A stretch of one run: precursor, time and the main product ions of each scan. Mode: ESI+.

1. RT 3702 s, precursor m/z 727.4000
#m/e, rel_int
334.4074, 0.207
340.0423, 0.228
341.0223, 0.134
342.0703, 0.218
351.3523, 1.000
352.3837, 0.796
353.3688, 0.507
609.8129, 0.045
670.7665, 0.063
707.7830, 0.046
708.7726, 0.280
709.5359, 0.648
710.4021, 0.799

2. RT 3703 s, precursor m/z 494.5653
#m/e, rel_int
228.2320, 0.015
242.2477, 0.005
256.2634, 0.030
284.2950, 0.015
439.2032, 0.009
494.5697, 1.000

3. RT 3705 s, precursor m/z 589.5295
#m/e, rel_int
393.4393, 0.045
515.5759, 0.045
531.5409, 0.090
533.6025, 0.127
543.6315, 0.061
553.7625, 0.097
570.7733, 0.068
571.6738, 1.000
572.5917, 0.300

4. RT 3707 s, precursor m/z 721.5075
#m/e, rel_int
184.0730, 0.687
185.0767, 0.094
453.2193, 0.072
454.2214, 0.146
467.2320, 0.042
468.2373, 0.063
579.3577, 0.102
580.3624, 0.528
581.3649, 0.185
593.3743, 0.240
594.3777, 1.000
595.3818, 0.357

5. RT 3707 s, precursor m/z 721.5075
#m/e, rel_int
184.1004, 0.826
185.1024, 0.052
579.4800, 0.146
580.5071, 0.604
581.5013, 0.153
593.5358, 0.220
594.5146, 1.000
595.5141, 0.394
702.8518, 0.124
703.8167, 0.138
704.7683, 0.042

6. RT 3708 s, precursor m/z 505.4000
#m/e, rel_int
108.9994, 0.042
123.0675, 0.048
151.0992, 0.065
193.1175, 0.045
283.1676, 0.054
337.3126, 0.042
379.3893, 0.088
393.4672, 0.041
447.2626, 0.081
449.3742, 0.053
469.5726, 0.073
487.5174, 1.000
488.5840, 0.114

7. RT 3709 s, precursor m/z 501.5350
#m/e, rel_int
132.0984, 0.406
370.4381, 1.000
483.5227, 0.047

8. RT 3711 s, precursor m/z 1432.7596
#m/e, rel_int
491.4404, 0.322
568.4833, 0.221
582.4772, 0.252
590.1133, 0.090
611.9185, 0.224
648.2567, 0.177
723.8273, 0.388
785.0391, 0.432
804.5740, 0.447
818.1262, 0.155
824.8011, 0.162
870.7864, 0.366
886.8879, 0.434
914.8202, 0.431
1039.9670, 0.312
1074.9375, 0.152
1115.4594, 0.309
1154.0475, 0.456
1237.2097, 0.479
1251.0925, 0.613
1266.8003, 0.345
1347.7463, 0.078
1373.4230, 0.538
1385.3588, 0.163
1401.3514, 1.000
1414.8138, 0.370

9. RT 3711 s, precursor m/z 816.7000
#m/e, rel_int
184.1032, 1.000
185.0871, 0.176
186.0631, 0.062
798.8390, 0.204

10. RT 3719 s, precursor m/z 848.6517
#m/e, rel_int
184.0296, 1.000
184.8106, 0.042
552.4840, 0.051
663.7703, 0.093
707.7430, 0.814
788.7810, 0.040
789.7313, 0.085
830.8826, 0.060

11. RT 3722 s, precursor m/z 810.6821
#m/e, rel_int
146.9816, 0.206
184.0731, 1.000
605.5482, 0.063
627.5913, 0.206
751.5889, 0.075
810.6720, 0.088

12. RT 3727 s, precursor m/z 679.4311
#m/e, rel_int
567.3437, 0.286
622.5730, 0.112
623.4725, 1.000
660.8443, 0.050
661.6870, 0.070

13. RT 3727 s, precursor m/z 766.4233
#m/e, rel_int
184.0730, 0.455
236.2368, 0.065
252.2680, 0.107
264.2682, 1.000
282.2787, 0.099
588.6071, 0.042

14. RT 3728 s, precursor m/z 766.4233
#m/e, rel_int
184.0695, 0.096
264.3061, 0.451
340.4233, 0.041
378.4188, 0.061
406.4464, 0.044
586.7002, 1.000
588.7320, 0.149
604.7407, 0.243
625.6207, 0.749
642.7545, 0.085
668.5104, 0.072
707.6410, 0.104
709.7042, 0.066
710.7438, 0.075
723.7456, 0.140
747.8280, 0.085
748.8009, 0.200
749.6703, 0.170

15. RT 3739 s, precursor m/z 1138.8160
#m/e, rel_int
331.1406, 0.194
535.3530, 0.372
536.6457, 0.213
542.5037, 0.184
554.5676, 0.234
577.6273, 0.156
605.7509, 0.328
618.5279, 0.265
627.7610, 0.159
649.5347, 0.226
699.5283, 0.189
730.6919, 0.183
840.8691, 0.195
865.8513, 0.429
930.7325, 0.181
985.0337, 0.325
994.8464, 0.155
1007.9845, 0.308
1027.2223, 0.203
1061.2902, 0.155
1078.9601, 0.528
1079.8995, 0.263
1087.1332, 0.152
1104.6763, 0.238
1106.9891, 0.536
1108.9922, 0.239
1121.0743, 1.000
1122.4149, 0.186

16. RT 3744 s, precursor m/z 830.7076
#m/e, rel_int
120.9659, 0.054
124.9997, 0.071
184.0730, 1.000
185.0765, 0.233
186.0772, 0.132

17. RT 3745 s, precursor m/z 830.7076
#m/e, rel_int
184.0282, 0.109
645.7526, 0.055
668.7775, 1.000
689.7681, 0.046
771.6367, 0.094
787.7406, 0.215
812.8844, 0.192
813.7559, 0.044

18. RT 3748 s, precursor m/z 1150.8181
#m/e, rel_int
441.8503, 0.104
452.6778, 0.113
454.7006, 0.188
493.3507, 0.114
516.4440, 0.236
540.4766, 0.193
544.6882, 0.149
545.6422, 0.107
548.5073, 0.504
681.6152, 0.173
824.5298, 0.113
865.1738, 0.161
887.0320, 0.124
908.5795, 0.114
921.1772, 0.114
947.9716, 0.198
965.1476, 0.269
992.9115, 0.124
1017.4663, 0.111
1038.9869, 0.152
1049.1501, 0.222
1085.2328, 0.136
1093.0840, 0.135
1107.1494, 0.184
1117.1708, 0.106
1119.0753, 0.173
1133.1512, 1.000
1134.0697, 0.239

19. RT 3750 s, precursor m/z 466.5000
#m/e, rel_int
85.1015, 0.044
126.9502, 0.049
155.1767, 0.048
211.0677, 0.077
225.2357, 0.042
253.2573, 0.054
281.2262, 0.087
295.3536, 0.041
298.3354, 1.000
299.1641, 0.040
300.2600, 0.069
340.3970, 0.042
406.4090, 0.085
408.4834, 0.745
420.5095, 0.041
447.5243, 0.235
448.5376, 0.884
449.4786, 0.215

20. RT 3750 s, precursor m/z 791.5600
#m/e, rel_int
184.0727, 0.510
185.0526, 0.115
605.7329, 0.081
606.6763, 1.000
667.8615, 0.043
773.8872, 0.056

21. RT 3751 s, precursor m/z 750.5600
#m/e, rel_int
184.0847, 1.000
185.0806, 0.235
186.0603, 0.067
364.3045, 0.242
387.3390, 0.111
390.3666, 0.136
392.4781, 0.115
592.7280, 0.042
624.5942, 0.050
626.7150, 0.521
705.7764, 0.054
731.9749, 0.048
732.7516, 0.128
733.6542, 0.058

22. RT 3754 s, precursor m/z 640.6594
#m/e, rel_int
454.5559, 0.089
524.6967, 0.099
538.6983, 0.095
552.7051, 0.062
604.7306, 0.050
622.7581, 1.000
623.5451, 0.056

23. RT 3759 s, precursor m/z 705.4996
#m/e, rel_int
184.0733, 0.147
251.0467, 0.050
327.0782, 0.411
453.2188, 1.000
578.3469, 0.041
579.3590, 0.775
705.4987, 0.307

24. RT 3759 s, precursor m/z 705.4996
#m/e, rel_int
453.3054, 0.102
578.8556, 0.101
579.4755, 1.000
580.1341, 0.044

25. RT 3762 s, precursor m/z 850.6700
#m/e, rel_int
184.0154, 0.703
667.6786, 0.082
709.7107, 0.802
763.5367, 0.069
790.7635, 0.399
791.7173, 1.000
792.5123, 0.047
832.7920, 0.068

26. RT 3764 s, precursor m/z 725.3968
#m/e, rel_int
333.3741, 0.252
340.0415, 0.241
351.3719, 1.000
364.4073, 0.105
594.7404, 0.064
666.6245, 0.055
669.6974, 0.086
706.8364, 0.144
708.2267, 0.771

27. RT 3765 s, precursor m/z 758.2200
#m/e, rel_int
149.0449, 0.379
167.0555, 0.110
184.0733, 1.000
221.0843, 0.265
225.0429, 0.186
239.0948, 0.164
281.0513, 0.431
282.0516, 0.073
285.0098, 0.065
295.1033, 0.042
299.0618, 0.711
300.0624, 0.120
341.0179, 0.239
342.0186, 0.046
344.9765, 0.079
355.0702, 0.340
356.0705, 0.079
359.0287, 0.444
360.0290, 0.091
415.0367, 0.391
416.0373, 0.113
429.0890, 0.211
430.0894, 0.062
475.0034, 0.043
503.1074, 0.079

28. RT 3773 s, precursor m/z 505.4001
#m/e, rel_int
123.0547, 0.075
137.1707, 0.059
193.2353, 0.043
221.2299, 0.043
281.0691, 0.136
282.0751, 0.084
283.0780, 0.131
337.3248, 0.060
365.4419, 0.046
417.2362, 0.093
421.4610, 0.105
431.4957, 0.050
445.3720, 0.051
449.3349, 0.065
487.5656, 1.000

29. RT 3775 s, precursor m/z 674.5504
#m/e, rel_int
279.0700, 1.000
297.2190, 0.174
341.3284, 0.045
405.1752, 0.956
531.4660, 0.048
655.7326, 0.146
656.7113, 0.256
657.7366, 0.119

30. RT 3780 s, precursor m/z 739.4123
#m/e, rel_int
340.0644, 0.202
347.4030, 0.295
365.4488, 1.000
370.4469, 0.479
608.8117, 0.124
720.9919, 0.090
721.8585, 0.237
722.5084, 0.463

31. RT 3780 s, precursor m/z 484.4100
#m/e, rel_int
170.1901, 0.008
226.2527, 0.006
232.1692, 0.135
269.3025, 0.006
297.3340, 0.007
353.3966, 0.008
465.5225, 0.019
484.4141, 1.000

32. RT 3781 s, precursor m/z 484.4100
#m/e, rel_int
232.1601, 1.000
233.1179, 0.116
466.5673, 0.321
467.4545, 0.129

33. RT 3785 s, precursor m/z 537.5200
#m/e, rel_int
155.1324, 0.049
225.2327, 0.078
263.2586, 0.070
281.2134, 0.378
282.1847, 0.182
297.3005, 0.070
299.2859, 0.052
504.1983, 0.270
509.7059, 0.053
518.7271, 0.164
520.0312, 1.000

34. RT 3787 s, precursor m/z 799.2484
#m/e, rel_int
184.0667, 0.822
548.2480, 0.041
619.6873, 0.040
659.6917, 1.000
682.8077, 0.061
740.1702, 0.090
740.8704, 0.158
741.7462, 0.322
756.7595, 0.072
757.6976, 0.113
764.9691, 0.045
781.8329, 0.321
782.8860, 0.474

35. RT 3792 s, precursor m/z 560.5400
#m/e, rel_int
340.4130, 1.000
541.6909, 0.392
542.6786, 0.553
543.6388, 0.282

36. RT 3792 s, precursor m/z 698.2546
#m/e, rel_int
147.0655, 0.040
149.0448, 0.714
167.0554, 0.213
207.0319, 0.068
209.0116, 0.044
221.0842, 0.878
225.0427, 1.000
227.0220, 0.047
239.0947, 0.587
281.0511, 0.326
285.0094, 0.057
295.1030, 0.122
299.0616, 0.537
311.2945, 0.088
312.2976, 0.074
355.0698, 0.080

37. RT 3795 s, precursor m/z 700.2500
#m/e, rel_int
149.0447, 0.830
150.0435, 0.094
151.0414, 0.157
167.0554, 0.247
207.0316, 0.070
221.0840, 1.000
222.0846, 0.262
223.0805, 0.306
225.0426, 0.981
226.0427, 0.282
227.0385, 0.291
239.0945, 0.656
240.0953, 0.199
241.0909, 0.209
281.0508, 0.257
282.0511, 0.099
283.0483, 0.155
295.1027, 0.310
296.1032, 0.107
297.1005, 0.179
299.0614, 0.486
300.0621, 0.195
301.0585, 0.284
355.0688, 0.068
357.0674, 0.070
369.1209, 0.088
370.1208, 0.056
371.1198, 0.116

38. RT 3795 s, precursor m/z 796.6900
#m/e, rel_int
184.0732, 0.107
252.2685, 0.104
253.2718, 0.096
264.2686, 1.000
265.2718, 0.955
266.2750, 0.267
282.2791, 0.096
283.2823, 0.097
604.6298, 0.045
616.6309, 0.118
618.6456, 0.110
634.6396, 0.108
796.6932, 0.153

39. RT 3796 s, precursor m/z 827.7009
#m/e, rel_int
184.0328, 1.000
686.7113, 0.303
768.6802, 0.087
809.8204, 0.355

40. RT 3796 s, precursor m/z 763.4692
#m/e, rel_int
184.0306, 0.537
185.0566, 0.117
322.0378, 0.229
323.0445, 0.050
390.4730, 0.455
407.4399, 0.337
408.4506, 1.000
507.2322, 0.073
579.7076, 0.145
623.6459, 0.154
640.7263, 0.346
705.7262, 0.121
707.7178, 0.232
708.6710, 0.293
745.8555, 0.111
747.0123, 0.341
747.6479, 0.249

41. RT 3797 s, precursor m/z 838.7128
#m/e, rel_int
146.9815, 0.143
184.0730, 1.000
633.5781, 0.042
655.5558, 0.040
655.6260, 0.106
779.6204, 0.044

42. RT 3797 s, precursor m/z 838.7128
#m/e, rel_int
184.0095, 0.109
653.6458, 0.348
655.6716, 0.078
697.7888, 0.147
761.6996, 0.077
778.7139, 0.070
779.7103, 1.000
791.6444, 0.132
820.8069, 0.202
821.8438, 0.056

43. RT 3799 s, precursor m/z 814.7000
#m/e, rel_int
184.0693, 1.000
185.0570, 0.150
629.6489, 0.288
673.7325, 0.159
796.8065, 0.642

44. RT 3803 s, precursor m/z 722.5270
#m/e, rel_int
109.1006, 0.068
133.0856, 0.090
149.0592, 0.047
184.0730, 1.000
185.0766, 0.252
186.0775, 0.055
340.3580, 0.082

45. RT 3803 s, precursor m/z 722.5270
#m/e, rel_int
184.1387, 0.245
185.0253, 0.057
337.3444, 0.042
364.3947, 0.107
580.6044, 0.061
581.4532, 0.085
594.6459, 0.062
595.5284, 0.272
596.5344, 0.128
604.8034, 0.054
661.6636, 0.047
662.7599, 0.098
663.5859, 0.146
664.7538, 0.096
666.6775, 0.072
676.9061, 0.049
687.0809, 0.056
687.8046, 0.115
690.8892, 0.044
703.7959, 0.263
704.8116, 0.659
705.6460, 1.000

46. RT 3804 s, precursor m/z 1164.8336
#m/e, rel_int
471.4557, 0.060
536.4745, 0.074
559.3463, 0.109
563.4570, 0.059
581.3362, 0.083
590.5447, 0.089
598.2784, 0.101
634.9252, 0.075
660.8563, 0.070
699.5969, 0.087
767.4316, 0.087
792.8228, 0.073
829.6942, 0.084
919.0991, 0.073
977.0903, 0.101
989.8640, 0.076
991.6227, 0.074
1020.0562, 0.059
1037.2185, 0.069
1038.8948, 0.063
1105.1215, 0.092
1119.2402, 0.095
1131.0458, 0.071
1133.1272, 0.083
1135.4095, 0.091
1143.4448, 0.084
1147.1614, 1.000
1147.8986, 0.085

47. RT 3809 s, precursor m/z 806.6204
#m/e, rel_int
184.0786, 0.935
387.3568, 0.106
392.3804, 0.377
415.4133, 0.167
420.4478, 0.442
421.4947, 0.094
446.4888, 0.274
448.4667, 0.244
586.6919, 0.150
621.7857, 0.091
623.6366, 0.145
626.7883, 0.395
644.8264, 0.102
665.7914, 0.297
678.8385, 0.170
679.7174, 0.313
680.6797, 1.000
682.9023, 0.135
708.8253, 0.086
719.6165, 0.095
747.4622, 0.767
748.5485, 0.186
750.7686, 0.084
763.0577, 0.078
763.8196, 0.472
788.1320, 0.208
788.8555, 0.931
789.7810, 0.154

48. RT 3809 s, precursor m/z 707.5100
#m/e, rel_int
327.0777, 0.059
328.0814, 0.065
453.2187, 0.205
454.2219, 0.430
455.2250, 0.206
579.3584, 0.192
580.3629, 0.935
581.3655, 0.852
707.5061, 1.000

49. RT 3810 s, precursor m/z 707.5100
#m/e, rel_int
454.2969, 0.058
579.5998, 0.243
580.4957, 1.000
581.3802, 0.339

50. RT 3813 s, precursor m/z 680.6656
#m/e, rel_int
358.3795, 0.163
381.3459, 0.069
383.4522, 0.141
407.4208, 0.051
426.3765, 0.065
427.4071, 0.056
575.6569, 0.082
592.6523, 0.043
593.6747, 0.153
604.7975, 0.120
620.6110, 0.052
622.0764, 0.049
622.7113, 0.457
623.6381, 0.050
624.6010, 0.181
644.6302, 0.082
645.7579, 0.065
661.7067, 0.086
662.7708, 1.000
663.7595, 0.373

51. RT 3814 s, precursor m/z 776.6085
#m/e, rel_int
184.0230, 1.000
184.9890, 0.219
385.2945, 0.263
390.3419, 0.076
392.3185, 0.762
591.6442, 0.462
635.8241, 0.317
652.7175, 0.432
689.6255, 0.391
740.9445, 0.048
757.8511, 0.116
758.7433, 0.499
759.8617, 0.100

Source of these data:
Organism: Homo sapiens
Mass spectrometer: LTQ Orbitrap Velos
Study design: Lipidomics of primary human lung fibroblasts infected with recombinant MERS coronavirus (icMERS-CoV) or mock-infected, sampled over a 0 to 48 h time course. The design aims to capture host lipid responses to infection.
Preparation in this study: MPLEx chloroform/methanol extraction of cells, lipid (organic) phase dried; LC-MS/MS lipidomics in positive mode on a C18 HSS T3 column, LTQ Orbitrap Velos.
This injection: time: 36 h; method: lipidomics LC-MS/MS, HSST3 column, positive mode; treatment: mock infection (control); material: primary lung fibroblasts
Data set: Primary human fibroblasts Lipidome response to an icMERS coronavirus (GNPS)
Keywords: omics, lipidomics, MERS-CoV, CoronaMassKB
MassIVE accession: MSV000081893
